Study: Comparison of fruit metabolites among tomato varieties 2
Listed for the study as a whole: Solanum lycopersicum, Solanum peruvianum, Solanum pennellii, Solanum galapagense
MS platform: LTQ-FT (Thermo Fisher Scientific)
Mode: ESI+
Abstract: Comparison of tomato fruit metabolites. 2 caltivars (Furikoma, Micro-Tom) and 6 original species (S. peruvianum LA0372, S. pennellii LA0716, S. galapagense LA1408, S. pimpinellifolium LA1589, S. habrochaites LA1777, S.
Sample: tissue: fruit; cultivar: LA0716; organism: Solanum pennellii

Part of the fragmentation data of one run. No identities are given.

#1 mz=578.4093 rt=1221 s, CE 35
strong (>30%): 560.4765
medium (5-30%): 255.2556 559.8520 561.4161
weak (<5%): 173.1359 273.2963

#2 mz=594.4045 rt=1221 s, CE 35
strong (>30%): 576.3920
medium (5-30%): 577.2682
weak (<5%): 255.2172 435.2460

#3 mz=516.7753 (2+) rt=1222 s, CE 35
strong (>30%): 316.0245 342.0245 354.0596 385.1337 419.1559 428.2671 456.2789 462.3674 472.1525 474.7191 484.1916 497.7402 498.4192 537.2696 692.4860
medium (5-30%): 302.0959 314.1331 315.0705 334.1528 355.3581 451.9182 472.7762

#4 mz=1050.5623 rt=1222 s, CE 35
strong (>30%): 1032.4631
medium (5-30%): 414.4509 576.4594 1014.4659
weak (<5%): 432.3312 558.2663 593.9461 594.6010 870.2991 888.5262 900.5480 918.3975

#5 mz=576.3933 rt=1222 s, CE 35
strong (>30%): 558.4249
medium (5-30%): 253.2042
weak (<5%): 271.2132 378.2805 396.4847 559.5155

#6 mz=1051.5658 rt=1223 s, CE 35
strong (>30%): 1033.4822
medium (5-30%): 1032.5397
weak (<5%): 414.3460 415.4380 432.2896 433.4660 576.3983 577.4102 594.4493 595.3702 889.4083 901.4926 919.5638 1015.4495 1034.3792

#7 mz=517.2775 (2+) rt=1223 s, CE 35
strong (>30%): 259.3650 336.2867 355.2904 499.2010 500.3793 504.9214 534.0005 639.7108
medium (5-30%): 190.8694 271.3814 279.2591 304.0436 329.1879 401.0384 405.2200 452.2770 455.2952 473.3786 495.3871 598.3651 625.3757 1033.4052

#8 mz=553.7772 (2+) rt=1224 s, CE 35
strong (>30%): 364.4253 392.3283 457.0436 460.9364 481.3670 508.3350 575.4598 632.1622 681.6226 690.4290 701.5125 733.0136 747.0307
medium (5-30%): 426.2183 538.4659 542.0657 576.4684 621.8400 669.7020 691.3141 720.3500 821.2130

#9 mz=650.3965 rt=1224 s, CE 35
strong (>30%): 590.3473
medium (5-30%): 543.3920 572.4391 632.3458

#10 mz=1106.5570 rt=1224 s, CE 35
strong (>30%): 1046.4221
medium (5-30%): 1028.5549 1088.4199
weak (<5%): 381.2304 410.3372 428.3441 470.4367 572.3588 590.4047 632.3407 914.4667 974.3501 999.5223

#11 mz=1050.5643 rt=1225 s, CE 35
strong (>30%): 1032.4164
medium (5-30%): 414.2878 576.4409 594.4883
weak (<5%): 396.3731 432.4755 756.6186 870.3887 888.3915 900.5200 918.5438 1014.4724

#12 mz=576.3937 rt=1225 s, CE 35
strong (>30%): 558.3884
medium (5-30%): 253.2934
weak (<5%): 255.2780 271.2089 378.3090 396.3720 559.4709

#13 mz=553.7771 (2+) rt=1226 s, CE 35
strong (>30%): 575.9846 632.0631 690.4439
medium (5-30%): 392.4902 421.6317 457.2479 461.0430 467.9462 489.9265 491.0900 529.6324 531.9579 533.4219 534.0553 541.9819 575.1057 584.4928 622.2476 682.1567 691.4705 724.8123 733.2211

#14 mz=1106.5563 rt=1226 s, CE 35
strong (>30%): 1046.4091
medium (5-30%): 1028.3953 1088.4045
weak (<5%): 410.3551 428.3409 470.2281 572.3999 590.3676 632.5447 914.4078 974.5083

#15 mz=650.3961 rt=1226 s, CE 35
strong (>30%): 590.3447
medium (5-30%): 543.2476 572.4351 632.3901

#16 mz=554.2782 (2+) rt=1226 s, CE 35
strong (>30%): 392.3973 457.4075 533.5948 534.4105 547.9806 632.4850 633.5347 676.9130 682.8611 690.6717 691.3751 692.5190 733.5996
medium (5-30%): 451.3152 461.6783 466.6281 575.2301 576.1906 583.1971 630.5843 631.6649 747.2793

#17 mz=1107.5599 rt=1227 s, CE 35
strong (>30%): 1047.4751
medium (5-30%): 1029.5149 1046.5818 1089.4269
weak (<5%): 410.3503 411.4850 428.3622 429.3692 489.2783 572.2832 573.4034 590.6249 591.4956 915.3545 1028.8989

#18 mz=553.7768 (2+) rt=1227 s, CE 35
strong (>30%): 466.1365 542.0602 547.3658 575.5119 632.1428 676.6956 690.5468 733.0080
medium (5-30%): 392.3192 445.7855 451.5157 457.2448 489.3295 504.6834 527.5203 538.5982 622.0309 680.2003 681.5628 682.5186 701.5031 821.3090

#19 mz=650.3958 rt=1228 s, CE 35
strong (>30%): 590.3799
medium (5-30%): 543.3317 572.3809 632.3549

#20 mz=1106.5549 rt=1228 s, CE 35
strong (>30%): 1046.4550
medium (5-30%): 1028.5305 1088.6261
weak (<5%): 381.3421 392.4173 410.3742 428.3714 470.4065 572.4254 590.3091 632.3102 914.4573 974.4631

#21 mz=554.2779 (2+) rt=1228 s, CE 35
strong (>30%): 426.1555 461.0047 542.0388 547.7968 575.6482 632.2205 676.8168 690.8615 747.4743
medium (5-30%): 392.2057 457.3898 468.3003 487.6251 526.2117 533.9115 536.2723 538.3128 539.3688 542.7741 637.3953 702.2554 733.3035

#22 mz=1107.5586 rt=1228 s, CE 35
strong (>30%): 1046.8596 1047.4806
medium (5-30%): 1029.4020 1089.5720
weak (<5%): 381.2922 410.3443 411.3369 428.3954 429.4506 488.3900 573.3464 590.4709 591.4550 633.3170 651.2531 915.5410 945.5460

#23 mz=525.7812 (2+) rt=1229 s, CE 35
strong (>30%): 200.2385 393.4370 505.6566 508.1092 512.3196 517.0638 552.4825 887.4410 941.4312
medium (5-30%): 239.1753 317.1702 323.3275 405.4658 411.2484 456.4549 459.8408 481.2516 506.9870 509.6873 736.3332 858.4724 942.6653

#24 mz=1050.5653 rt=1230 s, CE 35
strong (>30%): 1032.4807
medium (5-30%): 414.3541 576.4127
weak (<5%): 396.3685 432.4033 594.4176 738.4675 756.5201 870.3605 900.4901 918.4374

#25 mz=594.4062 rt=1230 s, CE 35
strong (>30%): 576.4468
medium (5-30%): 577.2551
weak (<5%): 435.2116

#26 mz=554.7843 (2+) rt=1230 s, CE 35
strong (>30%): 333.3519 392.4261 456.9251 459.0273 486.4196 488.3480 520.6545 528.8583 536.8630 538.3633 542.8134 545.7813 548.1209 576.0043 632.1694 669.8652 677.3815 682.3849 691.1222 692.0664 702.3856
medium (5-30%): 398.7590

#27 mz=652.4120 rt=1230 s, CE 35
strong (>30%): 592.4175
medium (5-30%): 545.2840 574.3193 634.3337
weak (<5%): 435.2983 563.1706 577.1608 635.3085

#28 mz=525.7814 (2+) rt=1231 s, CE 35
strong (>30%): 250.9384 253.9729 303.0604 345.3658 347.5241 359.1627 364.5156 392.9911 412.3262 444.1479 449.5878 496.2906 505.4968 507.3522 508.2922
medium (5-30%): 409.5895 452.1536 482.2906 509.4984 641.4683 659.0688 940.9976

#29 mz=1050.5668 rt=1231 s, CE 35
strong (>30%): 1032.5103
medium (5-30%): 414.4113 576.4286
weak (<5%): 396.4467 415.2253 432.3225 540.4319 558.4615 594.4608 756.4285 870.4659 888.4493 900.5378 918.4319

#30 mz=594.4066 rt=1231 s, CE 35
strong (>30%): 576.4001
medium (5-30%): 577.3300
weak (<5%): 255.2550 435.3556
